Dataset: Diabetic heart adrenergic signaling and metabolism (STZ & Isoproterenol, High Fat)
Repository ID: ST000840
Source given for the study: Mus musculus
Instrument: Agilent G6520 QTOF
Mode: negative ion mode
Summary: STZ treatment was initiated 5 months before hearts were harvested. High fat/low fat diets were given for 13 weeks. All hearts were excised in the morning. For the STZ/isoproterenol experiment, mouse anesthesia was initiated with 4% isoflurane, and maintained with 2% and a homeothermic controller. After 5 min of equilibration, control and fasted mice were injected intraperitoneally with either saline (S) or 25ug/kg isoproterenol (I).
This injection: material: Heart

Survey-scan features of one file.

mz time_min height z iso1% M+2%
691.945 26.90 1.0e3 - - -
321.062 26.90 1.0e3 - - -
338.879 26.90 1.0e3 - - -
361.170 26.90 9.6e2 - - -
492.281 26.90 8.5e2 - - -
520.287 26.90 8.5e2 - - -
431.240 26.90 7.5e2 - - -
177.029 26.91 1.2e3 - - -
499.257 26.91 1.1e3 - - -
260.907 26.91 1.1e3 - - -
392.218 26.91 8.8e2 - - -
583.312 26.91 8.3e2 - - -
558.299 26.91 7.4e2 - - -
674.336 26.93 1.3e3 - - -
418.223 26.93 1.2e3 - - -
311.890 26.95 1.1e3 - - -
278.139 26.95 1.1e3 - - -
250.965 26.95 1.1e3 - - -
388.118 26.95 7.2e2 - - -
699.359 26.96 1.3e3 - - -
530.296 26.96 1.3e3 - - -
314.892 26.96 9.5e2 - - -
196.982 26.96 9.3e2 - - -
430.226 26.96 7.7e2 - - -
321.058 26.98 1.2e3 - - -
347.190 26.98 1.2e3 - - -
138.929 26.98 8.5e2 - - -
829.380 26.98 8.2e2 - - -
423.028 26.98 8.2e2 - - -
261.114 27.00 9.7e2 - - -
193.045 27.00 8.8e2 - - -
1004.969 27.00 8.7e2 - - -
655.336 27.00 8.6e2 - - -
440.849 27.00 8.4e2 - - -
639.311 27.00 7.8e2 - - -
468.222 27.00 7.2e2 - - -
478.276 27.00 7.2e2 - - -
437.265 27.01 1.1e3 - - -
253.002 27.01 9.7e2 - - -
592.306 27.01 9.7e2 - - -
446.226 27.01 9.6e2 - - -
326.014 27.01 8.5e2 - - -
506.274 27.01 8.3e2 - - -
829.256 27.03 1.4e3 1 57 68
361.167 27.03 1.2e3 - - -
185.142 27.03 9.7e2 - - -
608.342 27.03 9.6e2 - - -
418.230 27.05 1.1e3 - - -
460.257 27.05 1.0e3 - - -
477.269 27.05 9.9e2 - - -
735.330 27.05 9.4e2 - - -
314.888 27.05 7.6e2 - - -
597.064 27.05 7.5e2 - - -
517.258 27.06 1.3e3 - - -
505.257 27.06 1.2e3 - - -
472.227 27.06 7.3e2 - - -
352.839 27.06 7.3e2 - - -
811.367 27.06 7.0e2 - - -
491.243 27.08 1.2e3 - - -
230.903 27.08 8.5e2 - - -
650.182 27.08 7.9e2 - - -
415.249 27.08 7.1e2 - - -
420.229 27.10 9.0e2 - - -
711.909 27.10 7.1e2 - - -
651.180 27.11 1.1e3 - - -
431.241 27.11 8.4e2 - - -
297.806 27.11 7.9e2 - - -
347.071 27.13 9.4e2 - - -
457.268 27.13 9.2e2 - - -
529.271 27.13 8.9e2 - - -
290.044 27.13 8.1e2 - - -
520.267 27.13 7.4e2 - - -
765.328 27.13 7.2e2 - - -
276.912 27.13 7.1e2 - - -
735.346 27.13 7.1e2 - - -
619.314 27.15 1.3e3 - - -
418.224 27.15 1.1e3 - - -
565.290 27.15 8.3e2 - - -
380.885 27.15 7.7e2 - - -
291.078 27.15 7.7e2 - - -
984.952 27.15 7.7e2 - - -
176.883 27.16 1.1e3 - - -
445.245 27.16 1.1e3 - - -
358.862 27.16 7.6e2 - - -
259.964 27.16 7.0e2 - - -
663.326 27.18 7.9e2 - - -
468.105 27.18 7.7e2 - - -
564.313 27.18 7.5e2 - - -
515.130 27.20 1.2e3 - - -
195.894 27.20 1.2e3 - - -
318.867 27.20 7.8e2 - - -
385.045 27.21 1.4e3 - - -
515.257 27.21 1.3e3 - - -
365.870 27.21 8.0e2 - - -
609.330 27.21 7.6e2 - - -
213.171 27.23 1.2e3 - - -
727.330 27.23 1.1e3 - - -
477.262 27.23 1.0e3 - - -
594.106 27.23 9.0e2 - - -
395.072 27.23 7.7e2 - - -
581.050 27.25 1.1e3 - - -
476.299 27.25 1.1e3 - - -
361.173 27.25 9.9e2 - - -
250.966 27.26 9.2e2 - - -
230.902 27.26 8.4e2 - - -
422.207 27.26 8.3e2 - - -
448.248 27.28 1.3e3 - - -
530.941 27.28 1.2e3 - - -
491.246 27.28 9.7e2 - - -
365.206 27.29 9.4e2 - - -
594.935 27.29 9.1e2 - - -
675.339 27.29 8.8e2 - - -
345.072 27.31 1.2e3 - - -
446.109 27.31 1.1e3 - - -
533.303 27.31 7.8e2 - - -
223.014 27.31 7.0e2 - - -
462.260 27.33 1.2e3 - - -
595.100 27.33 1.0e3 1 42 -
177.026 27.33 9.7e2 - - -
321.186 27.33 8.9e2 - - -
767.330 27.33 8.7e2 - - -
235.098 27.33 8.1e2 - - -
531.266 27.33 7.1e2 - - -
157.109 27.33 7.1e2 - - -
491.253 27.34 1.1e3 - - -
445.266 27.34 9.9e2 - - -
202.041 27.34 8.3e2 - - -
502.246 27.34 7.0e2 - - -
569.071 27.36 1.3e3 - - -
463.095 27.36 1.1e3 - - -
490.274 27.36 1.1e3 - - -
309.155 27.36 1.1e3 - - -
958.192 27.36 1.0e3 - - -
486.239 27.36 1.0e3 - - -
517.252 27.36 9.6e2 - - -
487.138 27.36 8.3e2 - - -
392.244 27.36 7.3e2 - - -
644.332 27.36 7.1e2 - - -
297.136 27.38 1.1e3 - - -
587.080 27.38 9.0e2 - - -
729.329 27.38 8.6e2 - - -
580.938 27.38 8.5e2 - - -
477.268 27.38 8.0e2 - - -
644.930 27.38 7.7e2 - - -
697.321 27.38 7.6e2 - - -
442.298 27.38 7.5e2 - - -
463.098 27.39 1.3e3 - - -
318.127 27.39 8.5e2 - - -
671.315 27.39 8.5e2 - - -
527.256 27.39 7.2e2 - - -
339.013 27.41 1.3e3 - - -
297.806 27.41 9.8e2 - - -
440.855 27.41 7.1e2 - - -
353.179 27.43 9.9e2 - - -
314.889 27.43 9.0e2 - - -
451.266 27.43 7.6e2 - - -
242.200 27.43 7.1e2 - - -
643.331 27.44 1.0e3 - - -
729.337 27.46 7.7e2 - - -
486.231 27.46 7.4e2 - - -
326.016 27.46 7.1e2 - - -
475.272 27.48 1.3e3 - - -
274.038 27.48 9.1e2 - - -
1009.960 27.48 7.6e2 - - -
735.331 27.48 7.5e2 - - -
192.058 27.49 1.2e3 - - -
828.954 27.49 9.8e2 - - -
366.874 27.51 9.9e2 - - -
504.268 27.51 8.1e2 - - -
270.880 27.51 8.0e2 - - -
291.086 27.51 7.7e2 - - -
208.060 27.53 1.2e3 - - -
335.884 27.53 1.2e3 - - -
338.878 27.53 9.8e2 - - -
530.946 27.54 7.1e2 - - -
958.202 27.56 1.0e3 - - -
538.931 27.56 8.7e2 - - -
259.963 27.56 7.8e2 - - -
365.210 27.58 8.0e2 - - -
476.288 27.58 7.1e2 - - -
691.946 27.59 9.7e2 - - -
290.890 27.59 9.4e2 - - -
278.138 27.59 8.0e2 - - -
193.045 27.59 7.1e2 - - -
280.966 27.61 1.1e3 - - -
289.892 27.61 1.0e3 - - -
350.839 27.61 7.7e2 - - -
136.878 27.61 7.2e2 - - -
349.186 27.63 1.1e3 - - -
321.184 27.63 7.2e2 - - -
260.904 27.64 1.1e3 - - -
577.104 27.64 7.2e2 - - -
462.256 27.66 9.8e2 - - -
334.128 27.66 7.8e2 - - -
311.151 27.68 9.3e2 - - -
261.112 27.68 7.8e2 - - -
195.896 27.69 1.2e3 - - -
326.013 27.71 8.6e2 - - -
406.225 27.71 8.5e2 - - -
711.318 27.73 7.9e2 - - -
490.267 27.73 7.4e2 - - -
281.231 27.74 7.3e2 - - -
270.234 27.76 8.8e2 - - -
635.325 27.78 1.2e3 - - -
337.884 27.78 1.1e3 - - -
466.107 27.78 1.0e3 - - -
699.354 27.78 9.8e2 - - -
209.054 27.78 8.3e2 - - -
157.111 27.78 8.2e2 - - -
349.179 27.78 7.2e2 - - -
381.210 27.79 1.1e3 - - -
314.889 27.79 9.4e2 - - -
425.238 27.79 7.7e2 - - -
326.009 27.79 7.5e2 - - -
366.866 27.81 1.0e3 - - -
661.166 27.81 7.4e2 - - -
582.337 27.81 7.2e2 - - -
176.889 27.84 1.3e3 - - -
635.317 27.84 1.1e3 - - -
505.242 27.84 8.5e2 - - -
473.259 27.86 1.3e3 - - -
501.244 27.86 1.2e3 - - -
517.248 27.86 1.0e3 - - -
491.263 27.86 7.0e2 - - -
488.261 27.88 9.8e2 - - -
448.251 27.88 9.2e2 - - -
195.017 27.88 7.9e2 - - -
327.009 27.89 1.3e3 - - -
475.278 27.89 1.1e3 - - -
338.876 27.89 9.6e2 - - -
409.234 27.89 7.4e2 - - -
661.176 27.89 7.1e2 - - -
351.199 27.91 1.0e3 - - -
602.212 27.91 7.0e2 - - -
699.344 27.93 8.4e2 - - -
171.090 27.93 7.9e2 - - -
335.885 27.94 1.2e3 - - -
339.016 27.94 9.2e2 - - -
390.288 27.94 8.1e2 - - -
304.152 27.96 8.1e2 - - -
414.232 27.96 7.6e2 - - -
477.259 27.96 7.6e2 - - -
120.026 27.96 7.2e2 - - -
180.980 27.96 7.2e2 - - -
502.241 27.97 8.1e2 - - -
366.871 27.99 1.2e3 - - -
539.118 27.99 9.0e2 - - -
314.890 28.01 1.0e3 - - -
773.120 28.01 9.5e2 - - -
418.218 28.01 8.8e2 - - -
138.931 28.01 8.2e2 - - -
326.013 28.01 7.4e2 - - -
541.137 28.01 7.1e2 - - -
159.834 28.02 9.9e2 - - -
577.114 28.02 9.8e2 1 51 100
488.255 28.02 9.4e2 - - -
475.270 28.02 9.4e2 - - -
408.254 28.02 9.2e2 - - -
719.138 28.02 8.0e2 - - -
390.242 28.04 1.1e3 - - -
330.960 28.06 1.3e3 - - -
577.108 28.06 1.1e3 - - -
517.260 28.06 8.4e2 - - -
643.333 28.06 7.8e2 - - -
302.913 28.07 7.1e2 - - -
404.210 28.09 9.7e2 - - -
539.112 28.11 8.7e2 - - -
177.029 28.12 1.3e3 - - -
361.172 28.12 1.1e3 - - -
350.842 28.12 9.3e2 - - -
297.805 28.12 8.5e2 - - -
290.889 28.12 8.1e2 - - -
365.207 28.12 7.3e2 - - -
314.885 28.14 1.1e3 - - -
435.257 28.14 1.0e3 - - -
171.124 28.14 8.7e2 - - -
409.233 28.16 7.9e2 - - -
409.224 28.17 7.7e2 - - -
515.263 28.19 9.7e2 - - -
1009.954 28.19 8.5e2 - - -
380.881 28.19 7.6e2 - - -
390.287 28.21 1.1e3 - - -
290.042 28.22 9.3e2 - - -
553.170 28.24 1.1e3 1 50 -
314.889 28.26 9.5e2 - - -
285.252 28.26 9.4e2 - - -
337.884 28.26 8.5e2 - - -
589.141 28.27 1.2e3 - - -
250.967 28.27 1.0e3 - - -
209.056 28.27 9.5e2 - - -
134.964 28.27 8.5e2 - - -
462.257 28.27 7.8e2 - - -
445.216 28.29 1.4e3 - - -
261.113 28.29 9.5e2 - - -
475.269 28.29 9.4e2 - - -
422.206 28.29 7.1e2 - - -
470.232 28.29 7.1e2 - - -
136.881 28.31 8.7e2 - - -
480.948 28.31 8.5e2 - - -
332.896 28.31 7.8e2 - - -
318.130 28.34 9.5e2 - - -
459.275 28.34 8.8e2 - - -
289.894 28.34 8.3e2 - - -
304.152 28.34 7.6e2 - - -
345.070 28.36 9.2e2 - - -
393.266 28.36 9.0e2 - - -
176.888 28.37 1.3e3 - - -
443.221 28.37 1.0e3 - - -
366.869 28.37 9.0e2 - - -
488.256 28.37 8.8e2 - - -
291.078 28.37 8.5e2 - - -
311.152 28.37 7.3e2 - - -
445.209 28.39 1.4e3 - - -
268.886 28.39 1.0e3 - - -
501.242 28.42 1.1e3 - - -
602.209 28.44 1.1e3 - - -
434.268 28.44 9.5e2 - - -
409.226 28.44 7.5e2 - - -
699.354 28.44 7.4e2 - - -
209.052 28.44 7.3e2 - - -
273.868 28.46 1.0e3 - - -
195.021 28.46 9.5e2 - - -
356.976 28.46 7.8e2 - - -
313.891 28.46 7.2e2 - - -
241.201 28.47 9.8e2 - - -
673.329 28.47 9.6e2 - - -
404.213 28.47 7.1e2 - - -
327.008 28.49 1.3e3 - - -
489.256 28.49 1.2e3 - - -
443.220 28.54 1.0e3 - - -
463.253 28.54 9.9e2 - - -
368.227 28.54 9.3e2 - - -
290.888 28.54 8.0e2 - - -
607.345 28.54 7.4e2 - - -
138.929 28.54 7.3e2 - - -
395.845 28.56 7.4e2 - - -
350.841 28.57 1.1e3 - - -
635.324 28.57 1.0e3 - - -
404.209 28.57 8.6e2 - - -
517.256 28.57 8.6e2 - - -
448.241 28.57 8.4e2 - - -
339.016 28.59 1.0e3 - - -
209.052 28.59 8.4e2 - - -
330.902 28.60 1.2e3 - - -
171.125 28.60 8.2e2 - - -
313.889 28.60 7.6e2 - - -
290.048 28.60 7.1e2 - - -
696.148 28.62 7.6e2 - - -
699.351 28.62 7.3e2 - - -
488.259 28.62 7.0e2 - - -
503.249 28.64 1.0e3 - - -
434.262 28.64 8.0e2 - - -
209.055 28.65 7.8e2 - - -
446.225 28.67 8.5e2 - - -
463.270 28.67 7.6e2 - - -
529.270 28.67 7.5e2 - - -
445.215 28.69 1.2e3 - - -
260.904 28.69 9.7e2 - - -
325.164 28.69 9.5e2 - - -
501.246 28.69 8.8e2 - - -
316.865 28.69 8.4e2 - - -
444.218 28.69 8.2e2 - - -
697.142 28.70 9.4e2 1 60 -
380.883 28.70 7.5e2 - - -
488.250 28.70 7.2e2 - - -
334.127 28.74 7.1e2 - - -
637.186 28.75 9.8e2 - - -
617.321 28.75 7.9e2 - - -
241.200 28.75 7.3e2 - - -
330.959 28.77 1.4e3 - - -
177.027 28.77 1.4e3 - - -
330.901 28.77 1.3e3 - - -
253.004 28.77 1.1e3 - - -
407.135 28.80 7.4e2 - - -
466.108 28.82 8.9e2 1 38 -
463.264 28.82 7.7e2 - - -
294.874 28.82 7.5e2 - - -
660.171 28.84 1.4e3 1 61 -
259.907 28.84 1.2e3 - - -
637.177 28.84 1.0e3 - - -
280.969 28.84 9.8e2 - - -
475.271 28.84 9.6e2 - - -
132.859 28.84 8.7e2 - - -
230.969 28.85 7.4e2 - - -
446.229 28.85 7.1e2 - - -
249.020 28.87 1.3e3 - - -
318.867 28.87 8.8e2 - - -
501.247 28.87 8.6e2 - - -
443.222 28.87 7.1e2 - - -
404.214 28.89 8.1e2 - - -
366.870 28.89 7.6e2 - - -
442.115 28.90 1.4e3 - - -
462.252 28.90 7.1e2 - - -
314.888 28.94 1.1e3 - - -
515.252 28.94 9.0e2 - - -
709.195 28.94 8.7e2 - - -
311.892 28.94 8.0e2 - - -
407.133 28.94 7.2e2 - - -
520.084 28.94 7.0e2 - - -
437.269 28.95 1.2e3 - - -
